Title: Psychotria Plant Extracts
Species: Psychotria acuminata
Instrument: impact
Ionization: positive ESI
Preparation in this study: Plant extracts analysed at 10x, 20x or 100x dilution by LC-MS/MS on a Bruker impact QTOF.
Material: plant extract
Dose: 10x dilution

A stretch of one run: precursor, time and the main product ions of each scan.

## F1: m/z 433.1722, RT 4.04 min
**vs, over 50%** 433.1692
**s, 15 to 50%** 301.1213 / 335.0961
**m, 4 to 15%** 112.9949 / 131.0750 / 145.0312 / 164.0359 / 175.8919 / 185.0080 / 187.0847 / 189.0471 / 201.1016 / 211.9205 / 212.9965 / 215.0261 / 229.0641 / 233.0605 / 237.0456 / 241.0829 / 246.0621 / 253.0860 / 280.9948 / 282.1470 / 287.0153 / 287.9264 / 291.0893 / 296.7191 / 300.1366 / 302.1364 / 302.9533 / 313.2060 / 317.0889 / 327.1691 / 337.1037 / 339.9453 / 431.1447

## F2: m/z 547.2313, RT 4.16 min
**vs, over 50%** 226.0860 / 269.1282
**s, 15 to 50%** 144.0838 / 182.0963 / 194.0592 / 195.0660 / 209.1091 / 214.0845 / 237.1004 / 339.1623
**m, 4 to 15%** 124.1041 / 125.0638 / 130.0657 / 153.9115 / 159.0902 / 160.0709 / 163.0406 / 164.0358 / 166.0668 / 167.0697 / 168.0774 / 181.0860 / 184.0761 / 208.1175 / 212.9986 / 216.0988 / 220.0828 / 222.1288 / 227.0919 / 240.1008 / 241.1054 / 265.0888 / 270.1254 / 297.1240 / 317.1158 / 360.9450

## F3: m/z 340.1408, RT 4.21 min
**vs, over 50%** 166.0497 / 166.0869 / 196.0963
**s, 15 to 50%** 99.0435 / 138.0553 / 151.0579 / 164.0691 / 165.0771 / 178.0923 / 197.0967
**m, 4 to 15%** 102.9891 / 109.8561 / 120.0798 / 124.9926 / 125.0149 / 134.0584 / 135.0491 / 141.0276 / 163.9466 / 177.1266 / 181.0847 / 190.8465 / 194.9680 / 202.0792 / 210.1105 / 215.9697 / 216.1043 / 235.9100 / 245.9901 / 261.0698 / 264.0853 / 294.9560 / 310.1163 / 320.1938 / 328.3075 / 338.0360

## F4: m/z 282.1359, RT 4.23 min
**vs, over 50%** 152.0356 / 182.0797
**s, 15 to 50%** 138.0543 / 164.0696 / 166.0524 / 167.0556 / 183.0866 / 196.0943 / 282.1340
**m, 4 to 15%** 108.0363 / 120.0798 / 123.0686 / 125.8864 / 132.0427 / 138.0723 / 141.1339 / 142.0860 / 146.1838 / 147.0393 / 150.0545 / 151.0557 / 153.0491 / 163.0354 / 165.0745 / 168.0726 / 169.0440 / 173.0839 / 181.0310 / 181.0651 / 181.7869 / 181.9748 / 219.0928 / 222.0694 / 235.1035 / 250.1056 / 252.1178

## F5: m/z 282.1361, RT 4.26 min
**vs, over 50%** 182.0809
**s, 15 to 50%** 152.0325 / 166.0465 / 166.0847 / 167.0546 / 196.0958
**m, 4 to 15%** 98.9792 / 104.0440 / 104.0583 / 106.9756 / 114.0613 / 116.9769 / 117.9908 / 123.0641 / 135.0464 / 136.0753 / 138.0593 / 140.0719 / 148.0425 / 151.0595 / 163.0379 / 164.0716 / 165.0740 / 167.0933 / 168.0621 / 176.0685 / 183.0833 / 205.0008 / 218.0746 / 234.0822 / 250.1056 / 252.0830 / 252.1304 / 259.1309 / 268.0782

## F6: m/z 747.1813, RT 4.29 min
**vs, over 50%** 377.0821 / 393.0779
**s, 15 to 50%** 163.0402 / 391.1616
**m, 4 to 15%** 116.9490 / 123.0266 / 135.0048 / 137.1057 / 145.0310 / 179.0282 / 185.0376 / 199.0575 / 211.0606 / 216.0573 / 218.9986 / 226.2403 / 231.0448 / 302.0495 / 340.7453 / 378.0803 / 391.8441 / 391.9032 / 392.1647 / 392.8612 / 394.0817 / 394.1325 / 412.0287 / 421.0650 / 425.0291 / 429.0509 / 439.0819 / 441.0860 / 583.1862 / 600.2077 / 602.1108 / 734.1301

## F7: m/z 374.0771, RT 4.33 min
**vs, over 50%** 163.0379
**s, 15 to 50%** 135.0417 / 145.0313 / 218.9917
**m, 4 to 15%** 107.0508 / 109.0316 / 109.0690 / 112.9946 / 116.9856 / 123.0157 / 124.9881 / 133.0607 / 134.9748 / 148.0451 / 152.9772 / 163.0660 / 164.0388 / 169.0164 / 179.0703 / 185.0160 / 194.9895 / 197.0857 / 203.0451 / 207.0493 / 210.1134 / 213.0080 / 231.0178 / 249.0352 / 254.9097 / 255.0093 / 255.8384 / 273.0217 / 298.1021 / 333.6700 / 343.0492 / 359.0645

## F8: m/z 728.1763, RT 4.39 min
**vs, over 50%** 377.0833
**s, 15 to 50%** 163.0389
**m, 4 to 15%** 164.0428 / 215.0480 / 355.0992 / 359.0754 / 378.0872 / 585.1109
**w, up to 4%** 145.0318 / 185.0184 / 197.0369 / 239.1191 / 360.0869 / 373.1858 / 374.0809 / 411.0549

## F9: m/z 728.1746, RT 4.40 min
**vs, over 50%** 377.0840
**s, 15 to 50%** 163.0395 / 378.0858
**m, 4 to 15%** 164.0404 / 215.0524 / 359.0724
**w, up to 4%** 145.0339 / 179.0682 / 185.0242 / 197.0398 / 231.0150 / 355.0999 / 360.0763 / 371.1686 / 373.1817 / 374.0741 / 411.0598 / 429.0702 / 567.0967 / 585.1134

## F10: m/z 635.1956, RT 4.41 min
**vs, over 50%** 377.0834
**s, 15 to 50%** 281.1026
**m, 4 to 15%** 127.0368 / 145.0359 / 156.0746 / 163.0401 / 165.0518 / 171.1127 / 179.0282 / 185.0276 / 197.0410 / 198.0452 / 214.9963 / 215.0521 / 231.0230 / 243.0335 / 249.0744 / 268.1077 / 282.1033 / 340.0624 / 347.0827 / 350.1745 / 356.1513 / 357.0496 / 359.0802 / 376.9776 / 378.0794 / 378.0878 / 379.0986 / 394.0180 / 409.0246 / 451.2554 / 489.0691 / 524.1304 / 542.1718 / 587.2404

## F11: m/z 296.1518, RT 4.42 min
**vs, over 50%** 166.0844 / 196.0962
**s, 15 to 50%** 151.0616 / 164.0717 / 165.0780 / 166.0494 / 296.1524
**m, 4 to 15%** 106.0638 / 113.0561 / 120.0800 / 122.0265 / 127.1468 / 131.1729 / 132.1160 / 134.0561 / 136.0777 / 138.1284 / 139.0563 / 150.0540 / 152.0569 / 157.0608 / 164.0128 / 164.1122 / 165.9916 / 167.0584 / 167.0876 / 168.0519 / 169.0415 / 178.8153 / 190.0828 / 197.1025 / 197.1304 / 206.1053 / 236.1209 / 254.1127 / 266.1332

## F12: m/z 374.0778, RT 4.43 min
**vs, over 50%** 163.0399
**s, 15 to 50%** 117.0363 / 135.0444 / 145.0287 / 164.0426
**m, 4 to 15%** 107.0548 / 124.9922 / 148.9983 / 150.8430 / 151.0064 / 151.0425 / 152.9894 / 165.0432 / 166.9972 / 170.0158 / 170.2001 / 170.9896 / 176.9878 / 194.9982 / 199.9713 / 200.9884 / 203.0212 / 213.0019 / 215.0522 / 218.9964 / 222.0013 / 237.0067 / 255.0211 / 267.0399 / 273.0203 / 291.0245 / 306.0371 / 331.0829 / 351.0130 / 352.0392 / 369.0478

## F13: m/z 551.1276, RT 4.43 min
**vs, over 50%** 163.0391
**s, 15 to 50%** 117.0363 / 237.0043 / 411.0595 / 429.0764
**m, 4 to 15%** 107.0506 / 135.0436 / 145.0271 / 146.0371 / 151.0377 / 151.1365 / 152.9853 / 165.0473 / 170.9996 / 176.9874 / 181.0257 / 185.0164 / 194.9942 / 200.9963 / 213.0050 / 218.9948 / 231.0178 / 238.0157 / 255.0191 / 263.0286 / 273.0215 / 291.0449 / 341.0595 / 359.0649 / 369.0501 / 377.0831 / 387.0632 / 393.0389 / 405.0736 / 412.0509 / 430.0747

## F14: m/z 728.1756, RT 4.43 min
**vs, over 50%** 377.0849
**s, 15 to 50%** 163.0392 / 378.0879
**m, 4 to 15%** 164.0445 / 215.0523
**w, up to 4%** 145.0297 / 197.0431 / 331.0771 / 359.0726 / 374.0725 / 393.0498 / 411.0528 / 567.1003 / 585.1162

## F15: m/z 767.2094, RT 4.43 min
**vs, over 50%** 413.1050
**s, 15 to 50%** 251.0526 / 377.0827 / 414.1141
**m, 4 to 15%** 100.9492 / 151.0351 / 152.0432 / 156.0697 / 163.0369 / 164.0358 / 170.0548 / 173.0159 / 181.0123 / 189.0607 / 200.0867 / 203.0558 / 212.0609 / 213.0634 / 215.1806 / 216.0632 / 229.0639 / 230.0892 / 233.0407 / 255.0858 / 285.7184 / 286.0717 / 286.9982 / 378.0941 / 403.8926 / 411.1607 / 415.1133 / 471.0758 / 481.1218 / 531.0838 / 663.1508 / 733.2086

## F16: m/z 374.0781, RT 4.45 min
**vs, over 50%** 163.0396
**s, 15 to 50%** 117.0326 / 135.0428 / 145.0289 / 164.0458 / 218.9974
**m, 4 to 15%** 107.0487 / 123.0134 / 123.1282 / 124.9900 / 136.0505 / 143.0004 / 146.0288 / 147.0432 / 149.0638 / 151.0368 / 152.9845 / 167.0008 / 170.9892 / 184.0723 / 185.0202 / 194.9948 / 195.1374 / 196.7700 / 196.9934 / 203.0164 / 213.0122 / 221.0500 / 231.0290 / 237.0041 / 255.0136 / 255.0876 / 273.0303 / 285.0357 / 300.0570 / 309.1576

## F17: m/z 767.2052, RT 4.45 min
**vs, over 50%** 251.0517 / 377.0853 / 413.1061
**s, 15 to 50%** 163.0375 / 233.0370 / 414.1114
**m, 4 to 15%** 107.9929 / 140.1403 / 141.0465 / 158.0776 / 164.0459 / 173.0316 / 175.1244 / 176.0263 / 179.0468 / 185.0361 / 207.0611 / 215.0959 / 216.0544 / 252.0471 / 255.0838 / 324.1410 / 327.1435 / 331.0682 / 342.7726 / 353.1490 / 369.1198 / 380.0520 / 385.1400 / 386.1641 / 388.0476 / 409.0043 / 411.1680 / 411.4027 / 412.1782 / 421.2177

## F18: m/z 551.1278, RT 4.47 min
**vs, over 50%** 163.0400
**s, 15 to 50%** 369.0547 / 375.0266 / 411.0687
**m, 4 to 15%** 95.0509 / 117.0372 / 147.0490 / 151.0413 / 157.0882 / 164.0419 / 167.0136 / 169.0167 / 171.0007 / 175.0191 / 176.9807 / 179.0734 / 193.0467 / 200.9885 / 238.0392 / 238.8074 / 255.0240 / 265.0627 / 273.0234 / 279.0802 / 341.0614 / 352.0428 / 357.0307 / 365.0820 / 369.1203 / 377.0814 / 393.0471 / 405.0786 / 409.0888 / 413.0514 / 429.0407 / 429.0752

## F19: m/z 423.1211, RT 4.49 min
**vs, over 50%** 243.0898 / 377.1123 / 395.1235
**s, 15 to 50%** 107.0703 / 133.0155 / 152.0456 / 163.0345 / 180.0896 / 181.0744 / 183.0019 / 197.0884 / 206.0915 / 209.0645 / 244.0776 / 244.0996 / 245.1118 / 248.1057 / 248.1271 / 255.0844 / 255.1830 / 262.0982 / 271.0879 / 272.0912 / 273.1008 / 274.1018 / 289.0911 / 291.1039 / 299.0807 / 305.0872 / 327.0703 / 329.0807 / 345.0839 / 379.1328 / 396.1222 / 405.1088 / 423.1195

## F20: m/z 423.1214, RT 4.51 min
**vs, over 50%** 181.0774 / 243.0901 / 271.0888 / 299.0810 / 377.1104 / 395.1240
**s, 15 to 50%** 154.0679 / 180.0731 / 182.0838 / 197.0735 / 204.0785 / 209.0683 / 233.1067 / 244.0974 / 245.1043 / 247.0897 / 248.1392 / 249.1062 / 261.0990 / 272.0901 / 273.1012 / 274.1121 / 277.0918 / 283.0752 / 287.0755 / 288.0840 / 289.0985 / 290.0837 / 304.1012 / 317.0943 / 330.0938 / 378.1146 / 379.1321 / 396.1277 / 405.1103 / 423.1190

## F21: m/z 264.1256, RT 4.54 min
**vs, over 50%** 164.0707
**m, 4 to 15%** 104.0518 / 107.8523 / 111.0148 / 114.9516 / 120.0797 / 122.0550 / 128.9620 / 129.0095 / 132.0464 / 132.0885 / 134.0611 / 135.0441 / 136.0753 / 137.0428 / 138.0442 / 140.0932 / 147.8852 / 148.0789 / 149.0596 / 162.0053 / 163.0456 / 164.9904 / 165.0686 / 167.0137 / 180.9962 / 190.9976 / 196.1006 / 201.0055 / 262.2448
**w, up to 4%** 143.9951 / 173.0368 / 220.1340

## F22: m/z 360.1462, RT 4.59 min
**vs, over 50%** 119.0499 / 123.0451 / 166.0869 / 196.0968
**s, 15 to 50%** 95.0504 / 147.0420 / 164.0691 / 165.0556 / 167.0925
**m, 4 to 15%** 96.0529 / 98.0075 / 100.8673 / 111.0778 / 112.0405 / 118.0082 / 121.0676 / 122.0617 / 124.0487 / 127.0346 / 128.0441 / 131.0772 / 138.0489 / 139.0633 / 143.8567 / 151.0594 / 163.0406 / 164.1607 / 165.0793 / 166.0508 / 168.0932 / 182.0796 / 195.9725 / 197.1008 / 232.0922 / 233.0726 / 254.1033

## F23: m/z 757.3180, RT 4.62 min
**vs, over 50%** 199.0964
**s, 15 to 50%** 135.0799 / 153.0928 / 181.0883 / 200.0969 / 217.1072 / 401.1414
**m, 4 to 15%** 109.1023 / 111.9648 / 219.1137 / 221.0743 / 239.0886 / 243.0616 / 298.0817 / 375.1974 / 378.0800 / 383.1234 / 402.1425 / 415.1012 / 417.1114 / 479.1161 / 504.0059 / 573.1229 / 597.1113 / 727.1910
**w, up to 4%** 94.9463 / 150.0985 / 154.1018 / 162.9314 / 180.8010 / 182.0846 / 185.2165 / 197.1026 / 218.1132 / 321.0885 / 527.2430

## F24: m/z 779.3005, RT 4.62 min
**vs, over 50%** 401.1414
**s, 15 to 50%** 239.0901 / 402.1435
**m, 4 to 15%** 129.0571 / 149.0348 / 155.1264 / 163.0451 / 180.0711 / 182.0851 / 190.0473 / 199.0946 / 201.0113 / 217.1032 / 219.0183 / 235.8704 / 244.0867 / 250.0776 / 268.0688 / 317.0322 / 325.0809 / 369.0060 / 373.1082 / 378.8195 / 383.1363 / 384.1222 / 385.1083 / 400.8468 / 401.2036 / 417.1027 / 417.1295 / 418.1032 / 556.1688 / 575.1927 / 604.1644 / 761.3635 / 777.2228

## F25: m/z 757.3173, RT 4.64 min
**vs, over 50%** 199.0965
**s, 15 to 50%** 181.0860 / 200.0979 / 217.1064 / 401.1444
**m, 4 to 15%** 95.0607 / 104.8761 / 109.1356 / 110.8828 / 112.0890 / 135.0830 / 145.0600 / 153.0904 / 154.8761 / 164.1404 / 167.1115 / 196.1174 / 201.1003 / 232.9572 / 239.0882 / 241.9582 / 257.0847 / 310.1314 / 332.1014 / 383.1327 / 401.2133 / 402.1455 / 403.1355 / 404.3048 / 417.1094 / 458.9405 / 472.2662 / 494.2060 / 496.1608 / 541.1623 / 549.5282

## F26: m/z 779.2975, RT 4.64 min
**vs, over 50%** 401.1407
**s, 15 to 50%** 239.0876 / 383.1295 / 384.1324 / 402.1439 / 403.1477
**m, 4 to 15%** 135.0812 / 177.0525 / 177.1028 / 181.0445 / 185.0377 / 200.0980 / 218.0602 / 227.0802 / 232.0164 / 247.3092 / 294.2420 / 308.1033 / 321.0991 / 326.0144 / 348.1330 / 349.0620 / 351.1250 / 364.1170 / 380.0484 / 382.0259 / 394.0419 / 400.7390 / 401.0180 / 409.1464 / 410.2050 / 427.1247 / 430.1822 / 435.1375 / 487.1741 / 716.2083

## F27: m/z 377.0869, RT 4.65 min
**vs, over 50%** 135.0823 / 181.0887 / 199.0961
**s, 15 to 50%** 107.0859 / 109.1022 / 136.0800 / 153.0936 / 172.0931 / 200.0983 / 215.0528
**m, 4 to 15%** 95.0840 / 100.0594 / 107.0560 / 129.0322 / 135.0441 / 145.0264 / 150.9335 / 161.0670 / 163.0372 / 178.1267 / 179.0652 / 181.0606 / 181.8542 / 182.0904 / 197.0299 / 203.0332 / 214.0145 / 217.1207 / 232.0998 / 237.1252 / 240.9963 / 241.0303 / 243.0884 / 255.0115 / 267.0692 / 375.2062

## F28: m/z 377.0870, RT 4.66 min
**vs, over 50%** 135.0813 / 199.0954
**s, 15 to 50%** 107.0863 / 109.1023 / 123.0796 / 153.0887 / 163.0405 / 172.0843 / 181.0873 / 218.9955 / 243.0817
**m, 4 to 15%** 95.0839 / 106.0800 / 117.0378 / 119.0851 / 123.9600 / 125.0904 / 143.0223 / 145.0267 / 151.0777 / 161.0845 / 165.0441 / 175.0059 / 194.7817 / 196.1005 / 198.0586 / 200.0972 / 201.1268 / 202.9996 / 215.0589 / 247.0118 / 251.1548 / 270.1130 / 271.0879 / 323.1063 / 341.1312

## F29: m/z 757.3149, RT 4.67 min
**vs, over 50%** 199.0968
**s, 15 to 50%** 181.0865 / 401.1412
**m, 4 to 15%** 115.0754 / 121.9957 / 153.0917 / 157.1031 / 200.0954 / 209.0741 / 217.1063 / 217.1587 / 218.1129 / 239.0893 / 375.1964 / 377.1514 / 383.1324 / 402.1415
**w, up to 4%** 96.9600 / 107.0847 / 111.0798 / 113.0603 / 135.0813 / 137.9623 / 147.0755 / 151.0337 / 165.0543 / 200.1232 / 240.0763 / 244.0491 / 303.1297 / 339.1820 / 347.8839 / 377.1243 / 403.1548 / 412.1607 / 667.9924

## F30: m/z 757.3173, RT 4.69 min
**vs, over 50%** 199.0970
**s, 15 to 50%** 181.0864 / 200.0981
**m, 4 to 15%** 135.0804 / 153.0907 / 217.1035 / 401.1401
**w, up to 4%** 182.0889 / 201.0969 / 218.1029 / 402.1415
